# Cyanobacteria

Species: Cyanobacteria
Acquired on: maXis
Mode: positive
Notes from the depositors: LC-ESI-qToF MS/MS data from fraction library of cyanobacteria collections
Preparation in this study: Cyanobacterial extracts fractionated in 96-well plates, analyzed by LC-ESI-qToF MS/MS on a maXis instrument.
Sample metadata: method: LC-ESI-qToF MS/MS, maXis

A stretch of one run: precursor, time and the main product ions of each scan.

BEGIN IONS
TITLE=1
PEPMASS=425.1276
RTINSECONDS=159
161.053 20
163.076 9
167.066 13
181.071 9
182.112 9
193.084 58
195.086 12
208.104 13
221.113 29
223.093 9
225.087 12
233.115 9
237.077 10
238.117 9
244.109 10
249.025 10
249.112 11
261.109 10
267.168 10
275.126 12
278.143 10
291.117 24
291.151 12
293.074 10
293.135 100
294.139 18
333.165 12
345.245 9
367.228 15
375.191 10
390.165 10
391.204 17
393.111 11
393.187 44
407.190 9
423.200 42
END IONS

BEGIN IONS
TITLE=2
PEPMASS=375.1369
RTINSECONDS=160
115.055 38
140.077 35
163.106 34
167.068 29
169.090 34
193.084 34
196.099 29
205.007 28
211.167 31
222.970 36
223.088 38
227.083 40
244.141 32
245.071 44
251.121 36
261.150 41
267.107 28
284.115 37
291.118 28
296.947 50
297.094 43
298.090 48
298.124 29
301.183 34
319.146 30
329.175 30
330.910 38
345.171 29
347.063 34
352.101 34
353.065 40
359.137 38
361.199 29
373.200 100
373.334 33
END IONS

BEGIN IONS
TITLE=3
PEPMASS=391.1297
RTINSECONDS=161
123.051 21
130.044 23
149.026 31
151.077 26
173.062 25
193.085 75
205.123 21
207.096 47
221.087 25
223.092 23
237.112 21
246.163 22
259.130 48
260.131 27
261.145 28
275.128 65
275.156 22
276.135 34
277.079 24
277.141 100
278.160 24
293.142 34
295.098 24
312.266 22
313.152 23
316.153 33
341.089 23
357.206 23
358.173 31
359.183 73
360.182 49
361.192 44
373.200 43
374.209 45
389.140 31
389.189 85
END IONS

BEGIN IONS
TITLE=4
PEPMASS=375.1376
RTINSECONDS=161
130.088 43
133.105 38
134.062 34
143.051 46
147.083 50
156.045 47
157.099 40
162.107 36
176.067 35
179.085 36
187.024 39
191.098 34
201.046 44
205.047 34
205.124 42
211.133 59
215.104 40
219.097 51
239.093 32
259.099 34
259.124 32
262.151 33
263.053 47
277.181 39
285.123 32
289.149 36
291.152 77
296.121 35
298.946 53
311.292 36
315.721 36
322.150 47
333.180 36
335.954 37
361.218 42
373.197 100
END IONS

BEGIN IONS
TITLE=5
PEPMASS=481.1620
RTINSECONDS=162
105.070 74
135.075 74
135.114 75
155.065 55
157.016 100
163.117 78
166.088 82
168.061 58
176.069 80
189.033 69
200.130 72
200.981 57
209.115 78
213.155 55
215.077 57
217.087 60
221.155 69
233.118 63
270.091 74
278.990 62
279.130 66
281.125 58
283.099 62
283.157 66
311.106 68
313.117 75
317.066 58
322.972 58
349.101 71
349.168 60
366.167 66
386.170 71
393.221 57
411.204 60
420.232 62
447.204 63
END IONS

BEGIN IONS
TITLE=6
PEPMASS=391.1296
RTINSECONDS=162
104.137 24
128.063 21
143.079 22
146.101 23
148.039 21
149.022 100
153.095 26
161.056 40
175.070 23
176.083 22
193.084 64
194.087 21
205.132 25
223.139 24
251.092 23
251.121 59
259.128 38
261.145 73
272.030 24
275.123 32
275.177 27
276.311 26
277.140 54
289.137 32
310.987 22
315.163 22
333.173 35
347.121 22
359.182 98
360.176 28
361.200 49
362.200 26
373.200 29
374.194 38
375.221 23
389.193 77
END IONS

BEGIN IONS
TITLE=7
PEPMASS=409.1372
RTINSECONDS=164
120.055 5
161.055 9
163.113 5
191.114 7
193.084 62
206.127 4
207.100 8
209.114 8
211.094 7
211.118 5
221.114 5
234.121 5
245.115 12
259.131 6
275.125 27
276.131 5
277.141 64
278.143 12
289.150 6
293.136 43
294.140 7
305.169 16
315.155 6
347.211 5
351.219 6
356.161 5
357.169 6
359.186 7
373.195 17
375.178 13
375.211 18
376.219 11
377.192 40
393.188 4
406.188 5
407.204 100
END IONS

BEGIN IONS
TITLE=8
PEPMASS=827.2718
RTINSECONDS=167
176.080 3
193.084 15
194.089 3
221.113 3
237.105 3
245.114 2
291.162 2
293.135 28
294.138 5
307.114 4
375.178 2
389.189 2
391.208 5
393.188 3
407.205 4
409.220 8
410.221 2
423.199 6
424.203 2
425.214 100
426.216 22
427.218 5
441.199 4
END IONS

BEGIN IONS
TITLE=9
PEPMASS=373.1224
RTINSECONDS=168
93.066 63
95.052 83
105.068 80
119.087 84
125.094 63
128.071 73
132.087 75
139.009 60
144.085 68
149.058 61
161.046 65
168.066 83
170.100 71
171.129 72
173.131 61
188.070 69
203.107 65
205.123 69
217.151 69
219.108 73
225.114 72
225.139 65
227.143 67
229.995 69
245.164 75
247.050 73
250.142 65
255.078 63
276.085 69
279.119 63
280.107 65
318.236 84
355.154 73
358.218 100
371.155 84
371.197 75
END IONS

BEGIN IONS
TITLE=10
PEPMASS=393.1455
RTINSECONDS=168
130.085 13
131.087 4
191.103 4
193.082 21
197.116 3
207.099 4
209.110 3
221.116 4
233.115 8
234.119 4
237.050 3
237.116 4
259.130 12
261.146 13
262.149 5
275.126 13
277.140 26
278.141 5
315.155 4
317.169 3
319.189 3
335.182 4
343.188 4
344.160 4
357.199 4
359.181 16
360.187 8
361.195 20
362.201 4
373.199 4
374.205 3
375.214 15
376.189 13
377.195 5
390.252 3
391.209 100
END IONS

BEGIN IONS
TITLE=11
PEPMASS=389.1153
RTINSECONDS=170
111.083 15
161.063 22
173.080 15
175.074 24
176.082 16
187.096 17
193.082 54
193.115 21
197.132 22
207.097 20
219.136 17
257.151 20
259.131 40
261.148 19
275.125 66
277.141 50
278.154 18
289.105 17
289.140 20
289.169 22
291.157 22
308.976 20
311.264 27
313.145 15
315.154 19
319.221 19
341.168 17
343.193 24
357.166 24
357.199 27
359.184 100
360.183 16
371.187 28
373.197 54
375.211 20
387.176 46
END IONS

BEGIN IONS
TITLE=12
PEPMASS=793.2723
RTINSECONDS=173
130.085 9
167.067 6
193.083 18
245.118 6
259.128 6
261.146 16
275.126 18
276.124 6
277.142 9
293.134 24
294.139 7
359.184 12
361.199 8
373.199 14
374.201 6
375.179 9
375.210 7
376.187 18
377.199 7
377.229 10
389.198 12
391.210 100
392.211 21
393.224 71
394.198 19
394.224 19
395.205 9
395.236 8
405.187 10
407.203 59
408.206 22
409.218 26
410.221 10
423.196 10
425.214 97
426.216 17
END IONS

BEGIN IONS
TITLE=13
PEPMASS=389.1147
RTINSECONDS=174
119.085 27
147.114 27
149.021 25
163.109 22
177.089 21
177.130 22
193.082 77
194.085 23
196.085 28
202.097 40
204.110 23
222.125 25
247.132 27
257.109 22
259.131 69
261.145 51
273.154 29
275.126 82
277.145 46
285.214 21
289.137 23
291.151 21
308.179 24
329.174 24
351.217 22
357.167 47
359.182 100
360.186 27
361.201 33
371.181 22
372.217 20
373.197 43
374.200 26
386.166 23
387.173 52
387.234 24
END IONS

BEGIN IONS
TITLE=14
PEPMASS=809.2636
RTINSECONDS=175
193.084 20
194.088 7
203.102 7
209.113 7
221.114 6
259.130 7
261.143 6
275.126 16
277.140 7
293.133 9
374.202 6
375.176 14
377.225 5
391.206 9
392.208 9
393.224 28
394.230 11
405.190 18
405.705 5
406.183 6
406.216 6
407.204 100
408.206 33
409.218 23
410.218 7
416.188 5
421.193 6
423.193 12
424.199 5
425.211 46
426.218 16
427.169 7
438.219 6
439.194 20
453.197 6
806.415 5
END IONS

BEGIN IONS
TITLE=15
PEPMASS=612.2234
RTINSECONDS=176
106.996 6
109.068 7
145.100 11
156.100 7
163.114 6
184.097 9
188.068 10
190.084 16
195.136 8
196.090 6
199.033 6
200.126 14
213.111 11
220.100 6
222.112 8
231.113 7
233.060 6
233.084 7
241.047 6
246.148 10
262.143 8
263.158 10
276.161 12
286.152 6
310.202 10
346.200 7
409.235 27
562.312 7
574.311 8
592.323 19
593.319 7
594.339 100
595.343 49
596.342 8
609.403 7
610.332 28
END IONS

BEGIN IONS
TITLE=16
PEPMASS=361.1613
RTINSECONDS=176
123.082 11
133.075 9
137.098 9
140.081 9
143.085 13
146.113 9
149.094 12
150.103 9
150.964 9
151.079 8
155.086 13
160.121 12
165.064 8
180.996 8
187.117 8
194.111 9
195.097 8
205.121 14
233.105 9
243.174 8
255.133 9
261.144 11
274.148 8
290.114 9
298.887 9
299.162 8
322.958 8
328.096 10
341.177 9
343.148 11
344.193 11
347.185 9
357.937 9
359.183 16
359.218 100
361.157 29
END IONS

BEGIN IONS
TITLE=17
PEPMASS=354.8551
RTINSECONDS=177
105.069 12
107.085 14
114.978 10
119.086 24
121.100 12
123.084 10
133.102 18
136.090 10
145.103 12
169.069 10
174.104 14
177.127 15
185.136 10
191.101 10
197.139 10
201.128 13
209.130 18
220.960 10
223.142 14
225.186 10
227.092 10
248.174 12
253.155 14
273.000 13
274.998 12
299.220 10
303.229 10
317.208 12
335.222 20
337.905 20
338.903 16
339.900 34
340.907 14
341.901 26
352.927 100
353.191 11
END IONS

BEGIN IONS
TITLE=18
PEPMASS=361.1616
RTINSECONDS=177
95.087 4
97.065 4
107.085 13
125.061 8
129.076 5
142.082 4
145.109 4
149.094 8
158.110 4
160.028 5
163.111 11
168.043 6
175.108 4
176.123 5
177.085 4
203.142 4
205.086 5
236.123 4
243.137 7
255.141 4
259.135 5
261.008 5
261.103 5
261.145 6
283.087 6
297.138 4
301.179 4
319.050 6
326.188 4
327.157 8
331.150 4
344.092 5
345.166 6
359.219 100
359.425 5
361.162 16
END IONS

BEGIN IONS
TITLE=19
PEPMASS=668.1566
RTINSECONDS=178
167.114 20
185.089 14
210.141 14
232.140 15
242.099 17
249.087 16
275.108 13
295.126 20
307.123 13
315.167 60
316.163 14
322.146 19
325.136 16
326.147 15
335.166 20
339.152 100
349.160 16
359.227 17
361.236 16
373.194 16
377.227 35
378.165 20
422.189 80
423.195 35
516.226 16
585.239 14
587.247 19
588.288 14
632.314 49
633.318 15
646.311 15
647.291 24
649.303 15
650.281 15
650.340 13
652.269 20
END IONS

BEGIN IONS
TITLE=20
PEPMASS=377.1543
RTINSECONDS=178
130.083 8
137.059 9
143.086 13
151.111 8
161.097 8
177.088 9
179.103 9
191.105 7
193.083 17
206.126 7
213.045 7
237.113 7
245.150 12
259.166 8
261.145 100
262.149 15
272.174 8
273.183 8
285.179 7
299.121 9
299.200 7
301.178 11
302.177 8
319.185 9
343.185 15
344.197 12
345.203 71
346.207 20
357.170 9
357.206 9
358.205 16
359.217 61
360.223 25
374.234 9
375.214 84
375.325 7
END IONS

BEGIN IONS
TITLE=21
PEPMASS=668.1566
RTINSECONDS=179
109.064 9
147.079 12
205.059 12
206.085 9
216.100 10
242.097 11
249.082 12
261.146 10
279.126 11
295.128 22
307.120 10
315.125 10
315.166 100
316.173 17
321.143 10
325.135 25
329.173 10
334.160 16
339.151 65
340.155 17
348.178 12
358.142 9
359.218 11
372.403 10
375.216 11
378.163 12
393.224 11
422.186 63
423.193 16
554.294 9
560.251 13
585.246 34
588.291 11
613.928 9
632.313 57
633.313 15
END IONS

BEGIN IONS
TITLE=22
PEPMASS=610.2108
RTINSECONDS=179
116.070 75
138.092 36
154.090 30
159.075 42
171.115 34
178.086 36
199.108 39
202.110 30
206.093 29
208.095 33
217.127 28
226.127 37
230.159 35
244.131 47
258.144 49
276.160 84
289.143 35
293.132 35
294.170 52
295.162 31
315.163 39
316.169 31
326.196 44
409.233 71
410.233 32
478.272 45
560.296 71
562.299 32
574.310 66
575.319 29
578.303 100
579.305 39
592.320 76
593.333 63
594.338 40
608.300 38
END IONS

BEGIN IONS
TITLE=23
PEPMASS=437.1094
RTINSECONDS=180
109.064 23
147.118 42
154.132 24
159.118 26
161.054 24
163.110 24
175.075 35
189.093 100
193.084 45
194.088 23
209.136 24
215.088 25
221.113 28
226.023 27
232.140 29
251.095 31
259.131 27
261.146 54
303.128 32
305.133 43
306.145 24
307.123 40
313.131 24
317.170 28
321.160 37
323.115 40
345.185 24
357.181 44
358.206 33
361.153 28
377.169 25
381.677 25
405.131 25
417.323 23
435.220 68
435.293 50
END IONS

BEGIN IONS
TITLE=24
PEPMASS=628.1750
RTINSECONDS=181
109.101 32
175.104 22
183.117 24
207.138 22
224.047 34
226.045 21
237.090 23
238.068 21
244.127 21
249.178 22
257.128 31
265.110 21
267.142 25
281.116 22
282.108 26
288.225 22
298.137 23
305.167 25
331.152 21
344.162 28
361.231 24
383.227 28
393.236 29
406.187 21
448.260 21
453.275 21
518.719 21
552.305 29
596.268 25
606.922 22
608.348 28
609.369 21
609.420 40
609.793 25
614.282 100
625.259 24
END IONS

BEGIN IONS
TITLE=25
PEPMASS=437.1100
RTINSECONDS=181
104.056 16
107.084 15
138.065 17
145.109 16
147.078 16
155.082 17
161.057 16
163.112 38
186.135 15
189.089 40
192.112 15
203.106 29
213.135 16
221.115 100
257.106 17
259.130 20
261.146 73
277.141 17
284.028 18
299.159 22
300.164 16
303.123 23
304.122 16
321.138 16
343.188 20
357.202 23
358.207 58
373.187 18
375.218 16
400.179 16
402.203 21
405.138 29
415.175 20
434.279 35
435.191 44
435.238 56
END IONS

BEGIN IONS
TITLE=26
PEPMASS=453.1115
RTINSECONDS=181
159.114 31
162.073 36
163.109 52
173.088 34
173.135 36
176.082 32
193.080 36
194.092 34
195.094 42
209.090 33
221.083 49
226.074 35
229.094 36
249.121 32
251.114 36
259.124 40
277.108 49
279.092 50
283.177 35
299.217 35
305.136 32
321.130 100
331.148 36
345.202 32
353.210 35
357.167 32
358.170 40
391.204 34
409.284 32
419.199 49
420.202 32
421.141 32
421.187 48
451.136 42
451.178 81
451.229 47
END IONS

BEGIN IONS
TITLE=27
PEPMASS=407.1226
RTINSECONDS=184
109.103 12
135.113 16
136.087 12
141.071 21
147.119 12
155.087 12
161.056 11
161.095 13
189.095 12
193.089 15
219.097 11
229.163 11
229.208 11
245.116 17
247.203 12
249.106 32
250.143 19
259.132 18
262.154 17
275.125 100
277.141 14
291.121 17
305.146 12
306.124 12
317.144 23
332.174 14
339.170 19
359.147 12
373.199 14
375.181 13
376.179 12
386.118 28
388.117 12
404.128 14
405.127 12
405.190 23
END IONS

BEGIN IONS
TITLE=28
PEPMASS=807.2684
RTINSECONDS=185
169.102 3
173.127 3
189.085 3
261.151 3
275.127 4
312.131 3
317.165 3
329.214 2
344.196 5
346.069 2
358.206 6
359.220 5
361.233 4
365.143 3
373.194 5
374.264 3
375.215 6
377.232 3
391.207 5
393.225 24
394.228 7
395.237 4
407.203 4
421.226 4
422.203 3
423.214 4
432.203 3
435.185 3
435.205 3
437.196 100
438.200 32
439.199 18
441.155 3
444.181 3
455.205 4
466.255 4
END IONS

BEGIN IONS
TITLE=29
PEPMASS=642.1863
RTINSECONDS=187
105.071 16
116.071 12
131.087 11
136.078 12
147.081 11
157.104 12
160.078 14
163.110 19
173.131 11
177.115 11
207.134 17
215.109 15
221.154 11
224.050 19
244.137 19
267.119 14
273.124 21
276.163 18
277.108 11
287.206 11
288.154 11
294.173 12
341.187 14
376.235 12
377.226 22
408.234 11
594.260 14
612.272 13
625.381 11
626.286 100
627.281 53
628.293 96
628.371 18
629.289 23
639.291 16
640.345 13
END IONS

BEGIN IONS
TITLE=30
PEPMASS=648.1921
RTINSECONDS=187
116.071 13
149.135 9
155.066 11
157.051 10
173.133 12
183.044 11
198.111 15
199.106 12
201.141 10
224.048 21
225.054 14
226.047 13
226.124 13
227.047 18
244.135 37
245.134 12
261.191 9
264.156 15
276.157 29
280.107 33
282.103 23
299.162 12
317.186 11
332.163 16
344.170 13
361.233 13
412.713 10
626.288 16
627.282 24
628.298 74
629.299 28
630.309 100
631.312 36
632.311 39
633.309 10
646.304 26
END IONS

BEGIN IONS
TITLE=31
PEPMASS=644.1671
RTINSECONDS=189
116.073 13
124.040 13
140.065 8
143.086 8
146.070 9
161.096 13
162.106 8
184.028 9
184.092 11
188.103 10
197.121 8
199.115 8
203.085 10
211.152 9
224.048 22
244.132 31
251.205 8
254.121 13
264.125 9
272.135 9
276.159 21
280.111 31
294.178 8
344.180 9
359.222 9
360.201 8
375.189 11
424.209 8
594.248 11
626.281 89
627.287 61
628.290 100
629.289 40
630.295 30
631.261 8
641.245 8
END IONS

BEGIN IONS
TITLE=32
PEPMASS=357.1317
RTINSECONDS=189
92.091 46
93.066 55
105.067 43
109.101 100
120.081 66
124.994 57
133.100 54
141.096 44
145.102 43
159.079 45
169.084 48
169.125 62
171.082 45
173.131 45
176.076 49
178.135 51
180.108 43
182.977 62
187.089 46
189.130 45
191.099 43
206.010 50
217.048 55
221.134 48
227.146 53
239.092 46
243.132 43
245.189 47
245.866 61
293.152 44
300.168 51
315.197 50
336.266 48
347.162 51
355.269 44
357.133 67
END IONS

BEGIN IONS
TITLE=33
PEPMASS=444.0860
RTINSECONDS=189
107.086 63
131.082 58
141.056 58
144.114 76
147.082 74
157.102 58
167.079 69
172.086 76
189.089 83
201.056 58
212.128 67
214.045 65
219.102 64
219.205 59
239.098 58
252.184 73
289.124 72
303.116 63
319.206 59
345.100 78
363.012 65
375.219 87
377.230 59
378.234 65
385.168 72
385.242 64
386.248 60
395.117 59
397.194 97
401.140 64
402.165 63
412.103 72
417.207 65
428.162 59
441.230 59
442.146 100
END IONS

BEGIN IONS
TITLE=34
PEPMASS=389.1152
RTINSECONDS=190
105.070 22
113.057 26
121.103 32
131.088 34
149.023 41
153.096 37
160.118 25
161.057 29
161.092 30
165.024 25
177.090 22
189.093 38
193.081 100
205.087 30
215.139 28
243.129 32
247.093 33
254.150 27
261.144 50
275.121 32
293.136 51
304.161 24
343.191 38
344.147 22
349.096 23
352.214 35
355.183 28
357.163 61
359.177 29
359.221 28
360.182 26
361.192 41
371.181 37
372.181 26
373.195 32
387.181 44
END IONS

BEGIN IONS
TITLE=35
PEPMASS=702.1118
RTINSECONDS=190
240.085 21
252.130 18
268.897 15
277.117 17
277.174 15
282.202 15
290.134 15
323.197 26
329.178 24
331.145 19
337.138 28
345.163 24
345.197 19
347.220 19
348.184 21
349.191 20
351.172 16
351.209 15
371.190 21
375.212 17
390.246 17
393.227 31
420.172 43
475.202 21
504.225 18
512.177 16
560.260 17
583.239 85
598.271 16
630.302 100
631.299 35
666.275 68
667.283 21
668.274 18
682.255 17
699.307 16
END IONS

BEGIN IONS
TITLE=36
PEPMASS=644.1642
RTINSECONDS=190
124.038 6
138.089 11
147.081 10
183.062 6
184.095 9
188.105 9
200.095 7
216.144 6
224.048 22
226.041 6
229.112 8
232.076 6
241.090 6
242.103 6
244.132 16
276.160 16
280.109 27
282.104 8
289.137 10
291.121 10
293.177 11
319.199 6
339.133 6
344.202 6
372.173 7
375.217 12
376.205 9
378.201 7
401.212 7
558.281 9
594.253 7
626.283 100
627.283 45
628.284 65
629.285 25
630.287 9
END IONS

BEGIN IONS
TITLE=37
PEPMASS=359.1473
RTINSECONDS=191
107.051 5
117.068 5
124.119 5
129.069 5
133.061 5
140.114 5
145.100 5
149.118 5
156.090 5
160.090 5
163.118 6
169.102 4
184.993 5
185.129 5
197.145 6
213.125 6
215.145 5
243.136 7
247.174 6
251.142 5
261.148 6
269.139 5
280.123 5
281.189 4
283.209 4
286.147 5
299.198 8
301.180 5
302.172 8
303.123 4
307.238 5
315.179 5
332.191 5
341.177 5
342.174 5
357.204 100
END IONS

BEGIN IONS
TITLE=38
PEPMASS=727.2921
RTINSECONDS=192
221.113 2
244.138 3
257.152 3
261.145 7
275.124 3
276.166 2
301.174 4
315.191 9
327.189 2
329.205 5
343.188 6
344.195 2
345.205 5
357.202 2
358.209 4
359.217 9
373.198 9
373.234 3
375.213 100
376.217 19
377.228 15
378.236 4
389.197 2
393.233 2
444.170 4
END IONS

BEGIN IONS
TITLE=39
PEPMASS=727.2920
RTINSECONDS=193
193.085 4
193.123 2
215.104 3
243.134 3
257.151 3
258.158 3
261.145 5
301.177 5
302.181 2
303.152 2
315.193 12
316.197 3
329.206 3
341.209 4
343.185 7
344.190 2
357.201 5
358.212 4
359.217 3
371.177 2
373.198 6
374.207 4
375.214 100
376.216 34
377.229 16
378.231 5
444.171 4
446.176 2
END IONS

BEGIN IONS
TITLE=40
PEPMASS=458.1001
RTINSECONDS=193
105.065 56
111.079 52
125.103 58
131.050 53
133.107 76
137.057 54
155.085 70
163.111 54
165.069 54
169.123 57
181.014 62
191.076 60
197.136 66
205.043 58
206.080 60
207.123 57
244.107 62
247.118 58
265.213 69
277.137 53
294.147 54
329.105 54
341.209 60
343.180 55
345.178 56
345.965 63
374.221 59
376.218 66
377.145 56
381.136 58
399.197 62
401.227 98
415.213 55
417.218 100
442.108 54
456.207 59
END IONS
